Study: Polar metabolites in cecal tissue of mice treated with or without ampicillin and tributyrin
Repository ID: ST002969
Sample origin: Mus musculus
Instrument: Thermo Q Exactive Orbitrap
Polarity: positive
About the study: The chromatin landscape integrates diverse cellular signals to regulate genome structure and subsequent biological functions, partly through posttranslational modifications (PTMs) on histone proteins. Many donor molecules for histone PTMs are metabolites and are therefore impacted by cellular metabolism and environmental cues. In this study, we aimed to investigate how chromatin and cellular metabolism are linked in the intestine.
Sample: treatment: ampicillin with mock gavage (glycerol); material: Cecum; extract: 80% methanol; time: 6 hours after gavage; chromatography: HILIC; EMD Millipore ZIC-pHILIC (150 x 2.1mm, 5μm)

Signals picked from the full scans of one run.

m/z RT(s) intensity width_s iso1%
308.091 609 7.1e4 31 -
229.118 609 7.0e4 63 -
275.124 609 4.8e4 27 -
132.065 611 5.6e5 19 6
236.149 611 3.9e5 19 12
95.060 611 1.5e5 100 -
74.060 611 1.4e5 109 -
124.039 611 1.1e5 100 -
155.106 611 8.6e4 96 -
205.090 611 7.1e4 31 -
88.050 611 7.1e4 92 -
98.071 611 6.9e4 92 -
262.069 611 5.6e4 21 -
109.076 611 4.6e4 59 -
188.128 612 3.5e5 21 -
322.143 612 1.9e5 19 -
238.128 612 1.2e5 23 -
122.081 612 1.1e5 81 -
193.097 612 9.0e4 23 -
245.160 612 7.7e4 17 -
310.176 612 4.4e4 36 -
205.101 614 1.4e5 12 -
89.079 614 1.0e5 104 -
186.087 614 8.0e4 19 -
276.144 616 1.9e5 33 -
201.087 616 9.1e4 19 -
150.076 616 8.2e4 21 -
209.107 616 7.2e4 17 -
278.222 616 6.5e4 61 -
313.176 616 4.6e4 40 -
455.181 617 2.7e5 17 19
129.102 618 5.7e5 21 8
76.039 618 2.5e5 17 -
204.134 618 2.5e5 23 -
178.107 618 1.2e5 21 -
185.128 618 6.3e4 48 -
509.160 619 1.3e5 13 23
266.075 620 5.6e5 19 11
282.048 620 5.3e5 19 11
115.050 620 5.2e4 40 -
128.107 620 5.1e4 61 -
230.158 620 4.6e4 61 -
477.163 621 1.8e5 19 18
158.165 622 1.0e5 35 -
279.134 622 6.5e4 75 -
105.067 622 6.5e4 11 -
201.160 622 5.3e4 13 -
246.145 622 5.1e4 33 -
471.137 622 8.8e4 25 24
74.096 624 5.1e5 80 -
56.050 624 3.7e5 11 -
111.055 624 1.0e5 96 -
100.039 624 8.9e4 94 -
130.123 624 7.5e4 54 -
154.097 624 4.7e4 15 -
451.230 624 5.3e4 23 22
115.123 626 4.8e5 29 -
114.091 626 3.7e5 60 -
219.134 626 1.1e5 13 -
117.102 626 9.3e4 81 -
316.137 626 7.5e4 25 -
133.061 626 6.4e4 17 -
201.052 628 5.8e5 17 -
72.980 628 3.0e5 13 -
244.079 628 2.8e5 48 12
61.011 628 2.5e5 10 -
283.123 628 2.4e5 19 -
223.034 628 1.3e5 19 -
209.069 628 1.1e5 46 -
126.055 628 1.0e5 73 -
256.165 628 7.5e4 92 -
124.059 628 7.1e4 92 -
191.085 628 5.7e4 17 -
191.016 628 5.6e4 13 -
350.103 628 5.5e4 10 -
348.170 628 5.0e4 11 -
267.059 628 4.6e4 13 -
56.050 630 5.2e5 15 -
147.076 630 2.3e5 19 -
151.055 630 1.4e5 17 -
87.026 630 1.1e5 15 -
127.015 630 1.0e5 19 -
134.031 630 7.1e4 13 -
277.095 630 7.0e4 56 -
63.017 630 6.2e4 17 -
192.011 630 6.2e4 15 -
98.984 630 5.7e4 11 -
85.028 630 4.9e4 15 -
110.071 630 4.6e4 31 -
155.069 632 4.8e5 17 -
151.058 632 3.4e5 19 -
152.070 632 3.2e5 21 -
124.087 632 1.6e5 104 -
280.139 632 1.2e5 23 -
107.065 632 1.1e5 17 -
155.075 632 8.2e4 17 -
361.146 632 6.9e4 17 -
159.092 632 5.6e4 19 -
142.123 632 5.4e4 69 -
388.190 632 4.8e4 13 -
